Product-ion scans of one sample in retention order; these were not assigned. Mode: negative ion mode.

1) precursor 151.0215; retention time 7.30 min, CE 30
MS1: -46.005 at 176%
# Mass  relative abundance
105.0162  100.0
104.0189  15.4
130.9927  11.7
92.9269  9.4
136.0160  8.6
107.0489  5.3
122.9504  3.5
143.8811  3.3

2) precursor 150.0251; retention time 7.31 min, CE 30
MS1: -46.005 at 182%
# Mass  relative abundance
105.0160  100.0
104.0199  55.8
130.9913  12.9
92.9269  11.7
121.0284  6.2
94.9247  5.3
58.9933  4.8
78.9989  4.7
144.9295  4.5
50.9403  4.0

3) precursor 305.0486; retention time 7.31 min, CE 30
# Mass  relative abundance
174.0226  100.0
287.0400  39.9
175.0199  36.9
288.0335  33.4
173.0272  31.2
131.0126  14.1
130.0156  13.7
244.0263  10.4
286.0420  9.4
261.0404  8.6
220.9836  8.6
262.0393  8.0
243.0314  6.8
217.0365  5.1
198.0147  4.8
154.9919  4.8
66.0142  4.0

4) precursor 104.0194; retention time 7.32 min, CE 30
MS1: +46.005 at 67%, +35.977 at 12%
# Mass  relative abundance
71.0164  100.0
54.8909  96.6
87.9240  93.7

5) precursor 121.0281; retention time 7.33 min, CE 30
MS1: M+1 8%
# Mass  relative abundance
121.0284  100.0
99.2506  1.6
94.0285  1.5
109.2019  1.4
72.2278  1.4
110.4464  1.3
74.3904  1.3
51.7777  1.2
112.4811  1.2

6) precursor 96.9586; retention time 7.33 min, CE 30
# Mass  relative abundance
96.9586  100.0
78.9576  63.7
79.9558  3.7

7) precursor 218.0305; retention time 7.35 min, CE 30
# Mass  relative abundance
218.0316  100.0
112.9840  6.2
87.0052  5.3
173.0234  3.1
200.0199  2.4
86.0087  2.2
172.0258  2.1
68.9939  1.8
201.0164  1.5
159.8585  1.4
130.0156  1.0
145.0272  0.9
127.8687  0.9
131.0126  0.9
144.0301  0.8
199.0229  0.6
85.0075  0.6

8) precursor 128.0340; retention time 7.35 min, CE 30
# Mass  relative abundance
128.0334  100.0
71.3285  25.2

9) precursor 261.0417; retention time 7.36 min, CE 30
# Mass  relative abundance
130.0156  100.0
131.0126  53.5
129.0202  23.6
218.0314  22.7
217.0335  16.6
261.0400  12.6
243.0313  10.2
244.0261  7.4
219.0275  2.6
216.0391  1.7
90.9323  1.1

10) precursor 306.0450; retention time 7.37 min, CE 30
# Mass  relative abundance
175.0196  100.0
174.0225  93.6
288.0345  62.6
289.0331  30.0
287.0393  23.7
131.0124  23.4
262.0393  17.3
173.0274  16.2
244.0263  13.9
130.0156  13.6
143.0449  8.6
243.0314  5.6

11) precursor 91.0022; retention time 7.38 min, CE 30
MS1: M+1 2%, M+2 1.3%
# Mass  relative abundance
58.5769  100.0
69.2206  95.1
66.2406  86.3
66.4636  86.2
52.6350  85.0

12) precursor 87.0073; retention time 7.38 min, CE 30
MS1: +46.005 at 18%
# Mass  relative abundance
70.0133  100.0
87.0069  66.5
53.1641  17.5
85.3992  16.9
70.8719  16.7
65.9085  16.2

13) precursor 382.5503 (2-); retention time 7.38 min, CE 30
# Mass  relative abundance
78.9576  100.0
134.0453  55.4
357.0891  16.2
339.0793  15.3
419.0474  12.5
210.9998  10.8
686.1322  9.6
315.0221  9.2
272.9586  8.7
507.7714  7.9
408.0095  7.9
158.9233  7.3
96.9677  7.0
346.0550  6.9
433.9570  6.8
361.4163  6.5
336.4301  6.1
80.7662  6.0
336.7816  5.8
106.5037  5.7
342.9739  5.7
332.3816  5.6

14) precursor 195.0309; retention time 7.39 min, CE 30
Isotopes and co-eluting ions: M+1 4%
# Mass  relative abundance
160.8407  100.0
130.9913  52.2
92.9277  32.1
89.0036  22.7
61.0090  12.5
195.0307  11.7
176.9016  8.4
116.9985  8.3
190.9995  8.0
148.9172  7.8
154.9919  7.7
193.0159  7.1
174.9978  6.7
165.8923  6.3
119.0143  5.2
151.0390  4.6
164.8354  2.9
93.9273  2.6
145.1316  2.6
116.1152  2.5
107.0500  2.5

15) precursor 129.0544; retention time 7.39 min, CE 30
# Mass  relative abundance
98.1061  100.0
57.0334  92.5

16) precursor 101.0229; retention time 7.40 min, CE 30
# Mass  relative abundance
57.0330  100.0
91.9399  70.3
93.9187  64.3
59.9014  58.5

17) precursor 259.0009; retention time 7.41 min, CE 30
# Mass  relative abundance
174.9977  100.0
129.0201  87.5
146.9376  87.3
130.0154  68.4
154.9921  56.3
102.9472  30.7
195.0047  26.8
216.0391  22.5
217.0335  18.4
128.0238  15.5
190.9270  12.2
165.0203  10.4
87.0077  10.0
242.0319  10.0
215.0397  6.7
198.9829  6.2
131.0126  5.8
137.9518  5.5
200.1005  5.3
217.1609  5.1
183.8224  5.0
180.9927  4.9

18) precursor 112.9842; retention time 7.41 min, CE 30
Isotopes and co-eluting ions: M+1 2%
# Mass  relative abundance
68.9944  100.0
112.9837  6.9
69.9978  1.3

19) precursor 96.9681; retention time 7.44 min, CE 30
# Mass  relative abundance
78.9576  100.0
79.9559  4.6

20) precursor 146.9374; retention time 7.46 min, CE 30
# Mass  relative abundance
102.9473  100.0
87.9239  42.3
62.8857  8.4

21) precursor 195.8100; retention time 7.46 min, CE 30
# Mass  relative abundance
195.8106  100.0
160.8408  95.5
130.9913  36.2
92.9278  19.2
89.0038  14.1
152.9030  9.5
165.8923  6.3
154.9919  5.8
193.0159  5.7
190.9995  4.2
150.9792  4.1
116.9985  4.0
61.0089  3.9
164.8354  3.4
161.8418  3.3
80.9635  3.2
175.0000  3.1
94.9256  2.7
147.9276  2.5
119.0143  2.5
107.0489  2.5
148.9844  2.5

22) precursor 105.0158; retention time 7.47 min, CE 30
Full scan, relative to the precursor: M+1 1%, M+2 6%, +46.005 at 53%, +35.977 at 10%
# Mass  relative abundance
71.1000  100.0
101.7503  47.1
50.8855  44.8
53.7917  44.0
96.7543  42.5

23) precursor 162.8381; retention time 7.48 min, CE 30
# Mass  relative abundance
162.8384  100.0
118.9909  6.4
142.9914  2.3
92.9941  1.6
160.8407  1.5
71.0880  1.4
157.8625  0.9
133.0298  0.8
87.0246  0.7
101.0039  0.7
116.9445  0.6
103.9183  0.6
61.9868  0.6
111.1066  0.6
55.9414  0.6

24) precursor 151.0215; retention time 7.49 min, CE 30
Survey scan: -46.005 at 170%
# Mass  relative abundance
105.0161  100.0
104.0195  13.5
130.9913  8.0
92.9269  6.8
107.0489  4.0
122.9517  3.9
136.0145  3.8
94.9247  3.6
141.0284  2.7
130.0156  2.5

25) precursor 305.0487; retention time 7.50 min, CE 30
# Mass  relative abundance
174.0227  100.0
175.0197  49.0
288.0335  47.3
287.0400  43.8
173.0272  37.9
130.0156  16.4
131.0126  13.4
262.0393  11.3
286.0420  9.9
154.9919  8.5
220.9836  8.4
243.0314  8.3
261.0404  8.1
72.0679  7.1
270.9043  6.8
218.0316  6.3
244.0263  5.9
91.0624  4.8
181.0066  4.6
176.9976  4.5
195.1392  4.5

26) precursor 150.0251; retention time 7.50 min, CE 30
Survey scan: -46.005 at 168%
# Mass  relative abundance
105.0160  100.0
104.0199  57.9
130.9913  13.9
92.9278  7.0
121.0284  5.2
137.9995  3.5
82.0121  3.3

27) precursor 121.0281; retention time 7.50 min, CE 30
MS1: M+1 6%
# Mass  relative abundance
121.0284  100.0
72.0174  2.6
112.1739  1.7
52.8125  1.4

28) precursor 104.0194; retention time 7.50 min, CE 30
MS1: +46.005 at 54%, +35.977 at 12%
# Mass  relative abundance
70.5392  100.0
59.0126  37.9
55.6883  33.3
83.9981  31.3

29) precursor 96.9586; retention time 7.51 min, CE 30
# Mass  relative abundance
96.9586  100.0
78.9576  65.8
79.9559  2.6
71.0437  2.1

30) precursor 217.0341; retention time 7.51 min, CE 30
# Mass  relative abundance
217.0335  100.0
86.0088  5.6
87.0053  4.8
112.9840  3.3
200.0199  2.9
75.0070  2.8
172.0280  2.7
159.0659  1.9
159.8585  1.6
199.0229  1.6
89.0227  1.2
155.1055  1.2
133.0080  1.1
198.0332  1.0
162.1508  1.0

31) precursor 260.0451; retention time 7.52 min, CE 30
# Mass  relative abundance
130.0156  100.0
129.0201  54.6
217.0332  36.3
131.0126  30.1
243.0309  10.9
218.0308  9.1
174.9975  8.7
216.0392  8.5
260.0463  8.0
242.0355  6.3
154.9919  5.9
128.0238  5.4
146.9377  4.1
94.9940  2.7
87.0077  2.2
195.0048  2.1
59.0126  1.9
90.9323  1.6
169.9980  1.5
93.9049  1.4
192.9904  1.4

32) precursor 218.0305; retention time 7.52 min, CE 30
# Mass  relative abundance
218.0316  100.0
87.0052  5.8
112.9840  4.7
173.0247  3.7
86.0088  2.7
172.0279  1.8
200.0199  1.7
68.9944  1.4
201.0164  1.1
70.9949  1.0
198.9803  1.0
159.8585  0.9
135.0046  0.9
131.0112  0.9
145.0288  0.8
89.0036  0.7
144.0318  0.7
130.0156  0.6
127.8687  0.6
159.0640  0.5

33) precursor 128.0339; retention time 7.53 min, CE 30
# Mass  relative abundance
128.0337  100.0
78.9563  17.2
57.8957  15.3

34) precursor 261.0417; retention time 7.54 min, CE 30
# Mass  relative abundance
130.0156  100.0
131.0126  59.4
129.0202  25.9
218.0314  24.1
217.0336  16.8
261.0406  10.0
243.0310  9.6
244.0267  9.4
216.0390  3.4
219.0275  2.9
242.0355  1.8

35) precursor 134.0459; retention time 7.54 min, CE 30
# Mass  relative abundance
134.0457  100.0
71.0017  14.8
107.0353  14.8
95.8819  6.0
80.9628  5.8
114.0231  5.3

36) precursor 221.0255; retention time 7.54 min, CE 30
# Mass  relative abundance
175.0195  100.0
115.9196  75.9
118.8987  75.8
99.9244  72.7
185.8744  66.8
103.9181  54.6
134.8928  47.4
177.9122  42.1
174.0220  37.5
208.8938  37.4
176.9035  36.2
89.0038  35.4
221.0272  29.5
131.0126  29.3
180.9904  25.0
184.8788  23.9
116.9277  21.8
87.9240  20.2
176.0189  14.2
137.0008  13.4
100.9327  10.8
132.9585  10.6

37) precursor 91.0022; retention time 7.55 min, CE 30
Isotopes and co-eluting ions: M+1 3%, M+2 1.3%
# Mass  relative abundance
70.3631  100.0
63.9471  29.4

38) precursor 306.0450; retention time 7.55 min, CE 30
# Mass  relative abundance
175.0199  100.0
174.0227  86.6
288.0343  58.8
289.0302  20.7
287.0357  16.9
131.0126  15.2
173.0274  11.5
262.0393  10.7
244.0263  10.6
130.0156  9.0
218.0286  7.4
263.0319  6.4
243.0314  6.1
261.0404  5.8
270.9043  5.0
183.0729  4.6
216.2652  4.3

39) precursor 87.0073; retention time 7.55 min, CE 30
# Mass  relative abundance
87.0069  100.0
71.7164  25.2
62.2790  20.8
72.8530  19.9

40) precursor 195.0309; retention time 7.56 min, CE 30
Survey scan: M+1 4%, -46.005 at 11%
# Mass  relative abundance
160.8409  100.0
130.9914  59.8
92.9278  34.9
89.0037  18.9
61.0084  12.3
151.0390  11.3
154.9919  11.2
174.9978  9.5
195.0307  9.3
116.9985  9.0
190.9995  7.8
148.9172  7.5
165.8923  6.1
193.0159  6.1
107.0489  5.0
176.9016  3.8
177.0155  3.6
52.9033  3.2

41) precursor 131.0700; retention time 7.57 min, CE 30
# Mass  relative abundance
85.0648  100.0
131.0696  91.7
87.0431  48.4
101.0732  31.3

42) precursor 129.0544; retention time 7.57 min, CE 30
# Mass  relative abundance
71.3285  100.0
64.0234  43.4
95.3587  41.0

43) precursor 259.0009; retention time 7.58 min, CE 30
# Mass  relative abundance
174.9976  100.0
146.9376  86.0
129.0201  72.3
130.0156  69.0
154.9919  41.7
216.0394  25.7
102.9475  24.1
195.0048  23.3
128.0238  16.3
165.0203  10.6
217.0335  10.5
242.0355  8.0
190.9270  7.7
131.0126  7.1
73.0285  6.4
241.0385  5.9
176.0012  5.5

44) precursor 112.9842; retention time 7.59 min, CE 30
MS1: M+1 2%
# Mass  relative abundance
68.9944  100.0
112.9839  6.7
69.9978  1.0

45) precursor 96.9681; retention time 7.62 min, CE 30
# Mass  relative abundance
78.9576  100.0
79.9557  6.2
71.4980  1.9

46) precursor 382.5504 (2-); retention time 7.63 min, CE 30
# Mass  relative abundance
78.9577  100.0
134.0459  47.6
419.0474  16.9
357.0891  16.7
339.0793  15.0
158.9252  12.9
72.8566  9.7
272.9586  8.7
406.2175  8.5
408.0095  8.1
358.0897  8.0
593.0935  7.3
336.7347  6.7
78.7809  6.6
83.7911  5.9

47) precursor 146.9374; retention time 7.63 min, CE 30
# Mass  relative abundance
102.9475  100.0
87.9240  33.1
90.9323  10.6

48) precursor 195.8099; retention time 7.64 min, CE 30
# Mass  relative abundance
195.8106  100.0
160.8407  86.3
130.9912  37.7
92.9278  21.0
89.0036  15.6
152.8941  8.3
165.8923  6.6
193.0159  6.0
61.0089  5.7
174.9978  5.6
116.9985  5.4
190.9995  4.7
176.9016  4.4
150.9792  3.7
154.9919  3.5
164.8354  3.4
148.9827  3.2
107.0489  3.0
94.9247  2.9
158.8454  2.1
61.9332  2.0
177.0155  1.9

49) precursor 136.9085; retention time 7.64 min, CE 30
# Mass  relative abundance
92.9183  100.0
93.0332  42.3
108.0199  17.7
108.8984  16.9
94.0362  14.0
105.9647  12.5

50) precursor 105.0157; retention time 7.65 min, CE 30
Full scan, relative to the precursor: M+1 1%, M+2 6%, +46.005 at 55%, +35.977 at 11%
# Mass  relative abundance
105.0182  100.0
71.8438  85.8
61.4045  81.7
87.9240  77.2
55.2603  75.5
70.6467  71.6
71.4962  67.5
92.2484  65.3
51.3804  64.8
97.7641  61.4

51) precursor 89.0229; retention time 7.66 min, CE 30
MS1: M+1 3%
# Mass  relative abundance
89.0227  100.0
59.0122  3.3
87.0069  2.9
71.8034  2.7
71.6697  1.8
65.1074  1.8
57.3090  1.7

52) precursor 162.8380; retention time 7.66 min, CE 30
# Mass  relative abundance
162.8384  100.0
118.9909  6.5
142.9914  2.3
71.0857  1.3
92.9941  1.1
133.0298  0.9

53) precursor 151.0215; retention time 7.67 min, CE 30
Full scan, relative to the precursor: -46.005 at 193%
# Mass  relative abundance
105.0161  100.0
104.0198  14.3
130.9927  8.6
92.9269  6.1
107.0489  3.4
91.9190  3.0
135.0835  3.0

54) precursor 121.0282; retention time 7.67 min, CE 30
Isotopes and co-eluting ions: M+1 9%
# Mass  relative abundance
121.0284  100.0
108.0199  1.6
70.9926  1.4
59.9837  1.3
52.9281  1.3

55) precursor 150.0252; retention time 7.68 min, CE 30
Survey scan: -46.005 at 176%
# Mass  relative abundance
105.0160  100.0
104.0197  49.6
130.9913  9.5
92.9278  7.4
94.9247  4.1
121.0284  3.5
68.9944  3.5
107.0479  3.2
122.9517  3.2
78.9982  3.1
103.0228  2.9
89.9477  2.6

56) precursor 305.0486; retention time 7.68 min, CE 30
# Mass  relative abundance
174.0226  100.0
287.0403  55.2
175.0195  54.9
288.0334  37.4
173.0269  37.3
220.9836  18.9
262.0393  17.5
130.0156  13.6
286.0420  12.1
244.0263  11.6
261.0404  11.0
243.0314  9.3
71.1000  9.2
131.0126  9.2
181.0066  8.2
201.0137  5.7
139.0681  5.3
145.8758  4.9
163.0357  4.6
110.8803  4.5
92.9354  4.5

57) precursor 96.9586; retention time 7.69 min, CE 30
# Mass  relative abundance
96.9586  100.0
78.9576  64.6
79.9556  3.9
72.0163  1.2

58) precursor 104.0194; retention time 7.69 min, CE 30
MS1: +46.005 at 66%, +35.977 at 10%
# Mass  relative abundance
72.8548  100.0
77.3476  64.5
55.6107  58.9
61.3247  57.6
72.7017  56.5

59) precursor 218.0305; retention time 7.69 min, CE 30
# Mass  relative abundance
218.0316  100.0
87.0053  4.8
112.9842  3.2
173.0245  2.6
86.0087  2.3
172.0275  2.2
200.0202  1.9
198.9803  1.2
71.0443  1.0
68.9944  1.0
201.0164  0.9
144.0318  0.9
130.0156  0.7
145.0288  0.7
131.0126  0.6
159.8604  0.6
135.0046  0.5

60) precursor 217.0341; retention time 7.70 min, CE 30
# Mass  relative abundance
217.0335  100.0
86.0087  5.7
87.0052  5.3
172.0281  3.9
200.0199  2.9
112.9840  2.4
152.9963  2.3
75.0070  2.2
199.0229  2.0
130.0156  1.9
159.0659  1.7
197.0037  1.5
133.0094  1.5
171.0307  1.4
176.9953  1.1
59.0122  0.9
164.0255  0.8
66.9478  0.8

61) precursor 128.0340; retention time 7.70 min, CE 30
# Mass  relative abundance
128.0335  100.0
70.9949  51.2
123.8319  19.1
109.9592  16.6

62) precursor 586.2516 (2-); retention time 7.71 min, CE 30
# Mass  relative abundance
129.0661  100.0
685.2466  45.4
339.1682  44.6
655.2521  29.6
181.0967  23.1
87.0547  23.0
104.0340  21.8
337.1865  17.9
471.8846  17.0
999.0687  15.4
295.1800  15.1
96.0076  14.6
224.1009  13.7
194.6180  12.7

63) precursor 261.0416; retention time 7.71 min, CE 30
# Mass  relative abundance
130.0156  100.0
131.0126  59.0
129.0202  25.3
218.0313  22.9
217.0333  18.9
261.0402  11.0
243.0308  10.3
244.0259  9.3
219.0275  3.0
216.0391  2.6
242.0355  1.9
94.9932  1.3
148.0266  1.0

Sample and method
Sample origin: Homo sapiens
Instrument: Agilent 6545 QTOF
This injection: strain: MDA-MB-231; material: breast cancer cells; extract: 80% methanol; genotype: control (empty vector); chromatography: Reversed phase; Agilent InfityLab Poroshell 120 SB-C18 (100 x 2.1mm, 2.7um)
Dataset: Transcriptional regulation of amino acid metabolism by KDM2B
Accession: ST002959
